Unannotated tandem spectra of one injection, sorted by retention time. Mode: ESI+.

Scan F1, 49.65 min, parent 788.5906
top (70-100%): 603.5630 | high (30-70%): 647.5430 | mid (10-30%): 184.0058 | low (0-10%): 771.7705 / 770.6682 / 769.8479 / 753.8214 / 752.7240 / 745.5957 / 730.5702 / 729.5096 / 683.2133 / 648.5310 / 622.8903 / 604.4160 / 581.1945 / 579.0897 / 550.4005

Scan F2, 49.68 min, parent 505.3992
top (70-100%): 487.5226 / 283.1352 | high (30-70%): 489.1863 / 488.5640 / 460.4536 / 447.1479 / 417.0993 / 281.0790 | mid (10-30%): 486.8097 / 469.3298 / 461.3253 / 445.3088 / 442.4576 / 430.9381 / 416.1547 / 415.2929 / 401.0963 / 373.1714 / 343.0936 / 342.1172 / 283.9574 / 221.1022 / 184.1217 | low (0-10%): 497.0249 / 463.5332 / 444.4500 / 443.4006 / 319.7398

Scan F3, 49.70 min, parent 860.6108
top (70-100%): 842.5592 / 675.5222 / 603.5479 | high (30-70%): 759.6073 / 258.0128 | mid (10-30%): 843.5753 / 814.8027 / 801.5465 / 800.5634 / 778.5448 / 773.4479 / 653.5126 / 633.6495 / 476.3246 / 207.9295 | low (0-10%): 828.3370 / 824.5609 / 802.6155 / 797.6415 / 788.6669 / 762.6241 / 761.5360 / 693.5796 / 614.5441 / 600.5742 / 283.1207 / 261.7286 / 183.9933

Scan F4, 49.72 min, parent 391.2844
top (70-100%): 279.0896 / 148.9426 | high (30-70%): 113.0560 | mid (10-30%): 373.2868 / 261.0075 / 166.9455 / 71.0934 | low (0-10%): 374.1698 / 346.1735 / 328.2143 / 289.0935 / 279.9329 / 259.1714

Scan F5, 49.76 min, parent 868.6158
top (70-100%): 683.5714 / 611.5748 / 258.0902 | high (30-70%): 850.6449 / 810.6306 / 809.6948 / 767.6692 | mid (10-30%): 851.5962 / 849.9694 / 808.6002 / 805.0295 / 789.2778 / 738.4844 / 725.4856 / 584.1077 / 570.4803 / 564.2419 / 389.4413 / 324.2715 | low (0-10%): 836.5175 / 832.6663 / 770.6227 / 685.5746 / 651.6356 / 627.6027 / 601.9528 / 480.4435 / 184.0505

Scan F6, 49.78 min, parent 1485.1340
top (70-100%): 965.6699 / 782.6009 | high (30-70%): 703.5887 | mid (10-30%): 796.6414 | low (0-10%): 1426.1326 / 966.5233 / 964.8187 / 963.5852 / 906.7164 / 886.7692 / 885.9388 / 783.5176 / 781.6346 / 780.6373 / 725.8820 / 717.6248 / 705.6371 / 704.6812 / 685.5961

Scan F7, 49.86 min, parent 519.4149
top (70-100%): 502.5308 | mid (10-30%): 501.4865 / 474.4123 | low (0-10%): 509.4579 / 504.0392 / 503.1566 / 484.4746 / 475.3882 / 473.4586 / 461.3810 / 460.3220 / 459.4172 / 457.3799 / 456.2580 / 455.2945 / 420.1483 / 416.0640 / 415.0673 / 378.2967 / 321.2273 / 281.0900 / 280.2813 / 279.1735 / 265.3342 / 264.2653 / 184.1138 / 151.1375 / 123.0866

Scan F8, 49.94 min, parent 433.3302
top (70-100%): 289.0738 / 275.0581 | high (30-70%): 322.8916 / 320.9207 / 141.0779 / 127.0283 / 85.0828 | mid (10-30%): 415.3952 / 307.1574 / 293.1497 / 148.9584 / 99.0709 | low (0-10%): 417.0285 / 416.3126 / 414.3972 / 398.4022 / 388.2607 / 387.4363 / 373.3145 / 370.3121 / 345.0758 / 343.1761 / 335.3662 / 321.8334 / 318.9264 / 292.2726 / 210.9650 / 208.8852

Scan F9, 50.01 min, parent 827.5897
top (70-100%): 184.0732 | mid (10-30%): 307.9812 / 306.9821 / 305.9804 / 104.1070 | low (0-10%): 650.4852 / 649.4857 / 531.6192 / 529.2500 / 427.3123 / 425.1504 / 390.3514 / 384.0377 / 305.8279 / 221.0681 / 206.0556 / 185.0773 / 146.9818 / 130.1462 / 92.0026

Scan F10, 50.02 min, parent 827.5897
top (70-100%): 769.5386 | high (30-70%): 809.5964 | mid (10-30%): 810.6688 / 768.5577 / 767.5963 / 645.5176 / 642.5277 / 307.9688 / 306.0641 / 184.0517 | low (0-10%): 792.6233 / 791.5284 / 783.5483 / 751.8439 / 750.8717 / 742.5715 / 741.5424 / 726.5950 / 725.6653 / 724.5863 / 709.6155 / 708.6486 / 628.6311 / 571.0087 / 564.4547 / 529.2513 / 506.1165 / 307.0162

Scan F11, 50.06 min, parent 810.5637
top (70-100%): 725.6011 / 625.5413 / 611.5852 | mid (10-30%): 792.5825 / 751.6439 / 709.5372 / 669.5845 / 583.5444 / 183.9919 | low (0-10%): 793.6958 / 767.3701 / 752.6399 / 750.5713 / 728.5382 / 726.3945 / 723.5175 / 712.4192 / 698.6794 / 691.5872 / 629.6284 / 612.6024 / 603.6538 / 593.6284 / 537.5959 / 519.5947 / 450.3688 / 324.3204 / 207.9686

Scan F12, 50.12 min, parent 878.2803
top (70-100%): 355.0739 | high (30-70%): 815.2150 / 445.1818 | mid (10-30%): 577.1666 / 519.1884 / 503.1737 / 429.0655 / 371.0793 / 341.0150 / 281.0852 / 266.9600 | low (0-10%): 860.5791 / 859.7604 / 819.6636 / 818.7506 / 814.5551 / 813.1875 / 799.0688 / 695.7505 / 593.2720 / 578.4636 / 501.0386 / 463.0086 / 297.1014 / 265.0563 / 251.0014 / 223.0431 / 207.0158

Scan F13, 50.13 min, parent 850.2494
top (70-100%): 815.1024 | high (30-70%): 355.0362 | mid (10-30%): 577.0297 / 519.1088 / 503.1354 / 445.1283 / 429.0685 / 371.0033 / 280.9948 | low (0-10%): 832.5266 / 831.5732 / 815.8445 / 813.5276 / 799.1399 / 798.3387 / 791.6249 / 790.5325 / 763.5105 / 667.3529 / 665.5541 / 592.9713 / 512.3391 / 463.0768 / 341.0063 / 296.9615 / 266.9893 / 222.9487 / 207.0420

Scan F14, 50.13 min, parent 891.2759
top (70-100%): 728.4279 / 706.6550 | high (30-70%): 873.8275 / 872.7421 / 707.7725 | mid (10-30%): 861.6072 / 859.7006 / 831.3285 / 814.7894 / 806.5247 / 803.5293 / 791.8605 / 779.6794 / 750.7819 / 745.5992 / 729.6014 / 708.6472 / 669.4667 / 648.9716 / 630.6426 / 624.3392 / 603.6960 / 601.6191 / 573.6011 / 454.2226 / 397.0895 / 283.0076 / 265.0765

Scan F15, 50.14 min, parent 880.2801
top (70-100%): 817.2593 / 357.1107 / 355.1145 | high (30-70%): 636.6395 / 505.0534 / 447.1648 / 373.1019 / 356.1023 / 281.1201 | mid (10-30%): 862.7548 / 820.7085 / 816.5011 / 793.4602 / 635.6895 / 593.3890 / 579.1825 / 504.1360 / 446.1331 / 445.2203 / 431.1418 / 430.1460 / 372.1050 / 371.0892 / 343.0621 / 341.0829 / 297.1948 / 283.0520 / 266.9926

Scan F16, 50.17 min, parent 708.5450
top (70-100%): 184.0733 | mid (10-30%): 186.0777 / 185.0770 | low (0-10%): 124.9999

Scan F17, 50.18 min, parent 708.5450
top (70-100%): 183.9975 | mid (10-30%): 186.0322 / 185.0259 | low (0-10%): 663.5802

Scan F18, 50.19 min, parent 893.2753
top (70-100%): 875.6891 / 728.2103 / 635.4430 / 605.5295 | high (30-70%): 874.6477 / 858.6013 / 848.4800 / 833.5168 / 829.9415 / 816.4379 / 791.7355 / 743.3154 / 725.5433 / 710.0706 / 708.5996 / 707.6890 / 685.8964 / 630.6702 / 627.3364 / 504.1233 / 503.2282 / 258.0081 | mid (10-30%): 806.4773 / 783.0758 / 770.7726 / 747.5118 / 662.6021 / 355.1466

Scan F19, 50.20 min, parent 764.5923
top (70-100%): 624.5518 | mid (10-30%): 707.5786 / 184.0029 | low (0-10%): 747.6747 / 720.4672 / 706.6577 / 625.4589 / 623.5289 / 580.6487 / 184.9398

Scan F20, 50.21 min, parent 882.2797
top (70-100%): 864.7037 / 819.2030 / 795.7072 / 638.6202 / 373.1432 / 357.0620 / 355.9983 / 355.0489 | high (30-70%): 863.7429 / 821.7299 / 794.5413 / 697.5253 / 637.5399 / 577.4926 / 448.1629 / 447.0556 / 431.1021 / 359.1267 / 358.0289 / 282.9797 | mid (10-30%): 824.6224 / 571.4013 / 507.1069 / 505.1967 / 433.1761 / 372.1615 / 282.0103 / 183.9971

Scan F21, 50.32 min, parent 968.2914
top (70-100%): 355.0186 | high (30-70%): 503.0966 / 445.1370 / 429.1127 / 371.1506 / 280.9947 / 237.0263 | mid (10-30%): 905.1125 / 873.1604 / 533.2581 / 519.0758 / 340.9308 / 311.0925 / 267.0240 | low (0-10%): 950.5981 / 949.7062 / 921.6232 / 909.8439 / 908.4410 / 889.3961 / 803.3250 / 728.6914 / 577.1316 / 535.1144 / 459.1470 / 325.0271 / 264.8852 / 223.0466

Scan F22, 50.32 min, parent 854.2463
top (70-100%): 184.0733 | high (30-70%): 671.5004 | mid (10-30%): 146.9821 | low (0-10%): 584.8909 / 458.5347 / 393.3399 / 355.7320 / 279.8975 / 255.2058 / 166.8299 / 110.9851 / 95.0230

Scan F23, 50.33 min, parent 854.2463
top (70-100%): 795.5295 | high (30-70%): 819.2192 | mid (10-30%): 836.6539 / 818.5311 / 794.7104 / 671.6549 / 357.0597 | low (0-10%): 835.6671 / 817.3737 / 767.5468 / 669.5540 / 597.1696 / 581.1444 / 579.3083 / 522.1031 / 521.3172 / 505.2008 / 504.2264 / 447.0999 / 446.1700 / 431.0851 / 374.1728 / 373.1523 / 371.1712 / 358.0499 / 356.0507 / 354.9997 / 183.9905

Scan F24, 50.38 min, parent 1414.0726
top (70-100%): 707.5649 | high (30-70%): 708.5580 / 706.5751 | mid (10-30%): 721.5742 | low (0-10%): 1355.1155 / 891.7052 / 890.6432 / 889.5890 / 792.6783 / 722.5896 / 720.5775 / 709.6301

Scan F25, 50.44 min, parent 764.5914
top (70-100%): 706.5483 / 623.4840 | mid (10-30%): 183.9571 | low (0-10%): 746.5707 / 719.5793 / 707.7235 / 701.5437 / 624.2974 / 579.5530 / 526.4051

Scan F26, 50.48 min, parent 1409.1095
top (70-100%): 889.5925 / 706.5728 | high (30-70%): 703.5771 | low (0-10%): 1350.1616 / 890.3256 / 886.7111 / 830.6161 / 809.7517 / 720.6133 / 717.6812 / 707.4233 / 705.4939 / 704.2225 / 685.5612

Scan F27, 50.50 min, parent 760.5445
top (70-100%): 183.9668 | mid (10-30%): 742.5280 / 701.4708 / 575.5145 | low (0-10%): 743.5356 / 730.5535 / 717.6531 / 702.5459 / 619.6791 / 577.5512 / 559.5020 / 506.1527 / 505.1010 / 504.2280 / 503.2540 / 496.4237 / 431.1292 / 430.2381 / 429.2008 / 371.2210 / 355.0685 / 343.0786 / 324.3233 / 283.0043 / 282.0629 / 280.9816 / 186.0477 / 184.8978

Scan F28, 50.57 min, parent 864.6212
top (70-100%): 846.6165 / 806.6117 / 679.5999 | high (30-70%): 801.3315 / 728.6161 / 563.1188 / 540.6544 | mid (10-30%): 804.7443 / 802.2108 / 800.6982 / 785.1907 | low (0-10%): 847.6450 / 805.5343 / 788.3501 / 786.7246 / 777.7474 / 766.5371 / 706.6871 / 653.3596 / 579.1646 / 564.2863 / 489.1207 / 430.9857 / 429.2674 / 371.2104 / 355.0994 / 237.0788 / 184.0535

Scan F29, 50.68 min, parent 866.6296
top (70-100%): 681.7473 | high (30-70%): 848.6249 | mid (10-30%): 808.6378 / 807.7449 / 803.9244 / 803.1544 / 625.7489 / 593.7274 / 582.3849 / 565.2907 / 184.0794 | low (0-10%): 832.3314 / 830.7803 / 806.6774 / 785.6713 / 779.6029 / 768.6807 / 754.7228 / 748.5496 / 728.7209 / 683.3678 / 679.6370 / 601.8346 / 583.7529 / 579.5986 / 564.0973 / 563.1449 / 537.6140

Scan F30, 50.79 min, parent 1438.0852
top (70-100%): 732.5809 / 706.5774 | mid (10-30%): 746.6281 / 720.5909 | low (0-10%): 1379.1146 / 915.6049 / 889.6232 / 817.6492 / 791.7484 / 733.6431 / 707.5474

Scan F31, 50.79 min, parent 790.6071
top (70-100%): 184.0732 | mid (10-30%): 649.5173 / 605.5489 | low (0-10%): 363.2886 / 265.2558 / 264.2694 / 262.2549 / 207.0524 / 203.1799 / 185.0768 / 149.1331 / 145.1019 / 135.1164 / 133.1016 / 124.9999 / 121.1013 / 119.0856 / 117.0701 / 109.1014 / 107.0855 / 105.0701 / 104.1071 / 95.0857 / 93.0700 / 91.0542

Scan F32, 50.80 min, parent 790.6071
top (70-100%): 649.5341 / 605.6000 | mid (10-30%): 732.6127 | low (0-10%): 773.5363 / 772.5861 / 731.5474 / 650.5189 / 610.6628 / 606.5844 / 604.7372 / 603.6248 / 184.0004

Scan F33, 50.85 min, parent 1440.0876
top (70-100%): 733.6194 / 707.5981 | high (30-70%): 734.5914 / 732.6434 / 708.5807 / 706.6066 | mid (10-30%): 748.6141 / 747.6426 / 721.6106 | low (0-10%): 1381.1046 / 1380.0947 / 917.7003 / 916.6942 / 915.7474 / 891.7350 / 890.6819 / 889.7339 / 793.7557 / 792.7141 / 746.6956 / 735.5404 / 722.6150 / 720.6003 / 709.3164

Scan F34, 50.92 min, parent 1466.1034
top (70-100%): 733.6035 | high (30-70%): 734.5439 / 732.6760 | mid (10-30%): 747.5984 | low (0-10%): 1407.1313 / 917.6758 / 916.6565 / 915.5319 / 818.7080 / 748.6055 / 746.6041 / 735.3058

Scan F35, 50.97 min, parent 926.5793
top (70-100%): 908.7330 | high (30-70%): 867.6027 / 866.6486 | mid (10-30%): 890.7904 / 882.7311 / 766.0851 / 758.4150 / 712.5045 / 666.5786 / 624.4547 / 623.5714 / 543.4135 / 540.0232 / 479.2860 / 478.3034 / 317.1857 | low (0-10%): 909.4788 / 868.8236 / 834.5454 / 814.4897 / 800.8053 / 788.4901 / 625.3400 / 584.7789 / 550.4701 / 480.3346 / 402.1937 / 343.1620

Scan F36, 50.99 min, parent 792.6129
top (70-100%): 734.6621 / 607.6285 | high (30-70%): 774.5969 / 733.5370 / 651.5870 / 623.5593 / 184.0166 | mid (10-30%): 650.6307 / 606.6318 / 605.6713 | low (0-10%): 775.5908 / 756.5894 / 755.6755 / 754.6902 / 747.9874 / 732.4786 / 721.1547 / 711.7404 / 652.6190 / 649.6764 / 612.6259 / 611.6982 / 609.5635 / 579.6818 / 536.2875 / 522.4721 / 406.3239 / 185.0594

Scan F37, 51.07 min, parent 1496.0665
top (70-100%): 764.6252 / 732.7069 | high (30-70%): 1130.8032 / 765.6938 / 733.7218 | mid (10-30%): 1438.1531 / 1131.6772 / 1003.2081 / 791.3916 / 749.7894 / 748.7518 / 707.7838 | low (0-10%): 1479.1721 / 1437.2465 / 1409.3014 / 1399.0277 / 1142.9917 / 1132.4982 / 947.8972 / 916.8756 / 875.2802 / 778.6099 / 763.2686 / 747.6058 / 746.7644 / 734.6069 / 706.6251 / 690.6469

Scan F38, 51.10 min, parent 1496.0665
top (70-100%): 764.6318 / 732.5695 | mid (10-30%): 1478.1898 / 1437.1033 / 1130.5686 / 1129.5149 / 947.6033 / 778.5253 / 763.6520 / 762.6855 / 748.6053 / 746.5916 / 733.5093 / 706.6172 | low (0-10%): 1479.2561 / 1338.4985 / 1142.4773 / 917.8484 / 915.7087 / 914.6868 / 856.4325 / 835.7549 / 790.7227 / 749.6577 / 747.4911 / 734.5981 / 690.6911 / 549.4844

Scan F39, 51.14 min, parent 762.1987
top (70-100%): 373.0413 / 371.0539 / 357.0453 / 355.0126 | high (30-70%): 702.4297 / 447.0753 / 431.0698 / 372.0640 / 356.0183 / 183.9503 | mid (10-30%): 744.4745 / 703.4583 / 577.5292 / 446.1307 / 445.0876 / 430.0229 / 429.0370 / 266.9905 | low (0-10%): 743.5038 / 621.5586 / 578.5679 / 375.1014 / 343.0157 / 342.0114 / 341.0272 / 282.0761 / 281.0571 / 268.9874

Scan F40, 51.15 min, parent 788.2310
top (70-100%): 184.0732 | high (30-70%): 646.4885 | mid (10-30%): 164.0083 / 120.9662 | low (0-10%): 744.4639 / 664.5056 / 647.4935 / 645.4877 / 625.5063 / 624.5065 / 603.5334 / 478.3282 / 185.0764 / 125.0000 / 104.1069 / 95.0855

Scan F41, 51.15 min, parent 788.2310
top (70-100%): 744.5321 / 646.5554 | high (30-70%): 647.5625 / 603.5918 | mid (10-30%): 745.5354 / 728.5515 / 371.1792 / 355.1005 / 184.0707 | low (0-10%): 771.7620 / 770.6301 / 769.7507 / 743.6179 / 729.6445 / 690.6890 / 665.6034 / 664.5975 / 660.4779 / 645.6431 / 623.1860 / 605.5618 / 580.9833 / 532.4248 / 519.0399 / 478.3913 / 445.1140 / 429.1891 / 267.1302

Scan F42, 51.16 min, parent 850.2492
top (70-100%): 184.0730 | high (30-70%): 302.0092 | mid (10-30%): 478.3260 / 476.3122 / 300.0126 | low (0-10%): 833.8941 / 750.6020 / 745.5346 / 558.9692 / 442.1071 / 427.0104 / 372.0976 / 301.0151 / 255.3173 / 187.7847 / 185.0763 / 173.7844 / 171.8527 / 140.9657 / 104.1076

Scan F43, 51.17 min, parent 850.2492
top (70-100%): 815.3240 | high (30-70%): 478.3286 / 476.3997 / 355.0098 | mid (10-30%): 832.6307 / 814.6927 / 790.6302 / 665.6597 / 577.0884 / 534.3404 / 519.2870 / 503.1730 / 479.3737 / 445.1381 / 429.1893 / 371.0471 / 301.9904 / 281.0143 | low (0-10%): 831.5793 / 813.6895 / 732.7410 / 677.6094 / 477.3879 / 341.0629 / 300.0779 / 297.1038 / 267.0031 / 184.0748

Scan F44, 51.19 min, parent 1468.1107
top (70-100%): 184.0731 | mid (10-30%): 186.0775 / 185.0768 | low (0-10%): 734.5590 / 733.5576 / 198.0888 / 187.0808 / 124.9997 / 104.1069 / 98.9842

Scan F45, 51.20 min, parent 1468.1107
top (70-100%): 735.6317 / 734.6327 / 733.6141 | high (30-70%): 736.6304 | mid (10-30%): 749.6364 / 748.6399 / 747.6598 / 732.6104 | low (0-10%): 1409.1934 / 1408.1869 / 919.8036 / 918.7504 / 917.6785 / 916.7854 / 820.7506 / 819.8511 / 762.6689 / 750.6079 / 746.5934

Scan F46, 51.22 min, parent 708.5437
top (70-100%): 184.0731 | mid (10-30%): 186.0775 / 185.0769 | low (0-10%): 124.9997

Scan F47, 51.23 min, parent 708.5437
top (70-100%): 184.0111 | high (30-70%): 185.0170 | mid (10-30%): 186.0189

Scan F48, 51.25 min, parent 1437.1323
top (70-100%): 915.6666 / 732.5570 / 705.6390 | low (0-10%): 1378.2152 / 917.7285 / 916.7728 / 856.4943 / 835.7106 / 817.7775 / 746.6265 / 734.6915 / 733.5363 / 719.7109 / 706.6428 / 704.6503 / 703.6208 / 687.6414

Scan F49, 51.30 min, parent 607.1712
top (70-100%): 385.1156 / 311.0732 / 237.0710 / 163.0167 | low (0-10%): 590.4963 / 589.5752 / 551.4256 / 548.3402 / 503.1899 / 429.1339 / 355.1541 / 322.3842 / 321.3177 / 311.8387 / 281.1228 / 268.2671 / 267.3226 / 266.2784 / 265.2321 / 249.2407 / 247.2437 / 223.0309 / 207.0960 / 185.1307 / 184.0634 / 151.1351 / 148.9990 / 132.9794

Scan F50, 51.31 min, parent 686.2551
top (70-100%): 609.2019 | high (30-70%): 431.0982 / 429.1165 / 371.1386 / 355.0302 | mid (10-30%): 668.5407 / 626.5587 / 608.4456 / 579.1767 / 562.5930 / 447.0755 / 430.1606 / 357.0919 / 343.0597 / 184.0375 | low (0-10%): 669.4893 / 667.6611 / 637.2062 / 627.5182 / 595.3452 / 550.7008 / 373.1388 / 356.0780 / 342.1256 / 341.1032 / 313.2935 / 281.1641 / 237.0381

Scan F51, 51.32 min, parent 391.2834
top (70-100%): 279.1122 / 148.9350 | high (30-70%): 113.0563 | mid (10-30%): 261.0184 / 166.9874 / 71.0969 | low (0-10%): 373.2719 / 331.3374 / 289.3482 / 237.2009 / 233.1112 / 85.1181

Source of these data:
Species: Mus musculus
Acquired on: LTQ Orbitrap Velos Pro
Study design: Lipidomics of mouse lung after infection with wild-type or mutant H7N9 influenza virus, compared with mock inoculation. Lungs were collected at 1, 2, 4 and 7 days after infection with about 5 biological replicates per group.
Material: lung
Time: 2 days
Method: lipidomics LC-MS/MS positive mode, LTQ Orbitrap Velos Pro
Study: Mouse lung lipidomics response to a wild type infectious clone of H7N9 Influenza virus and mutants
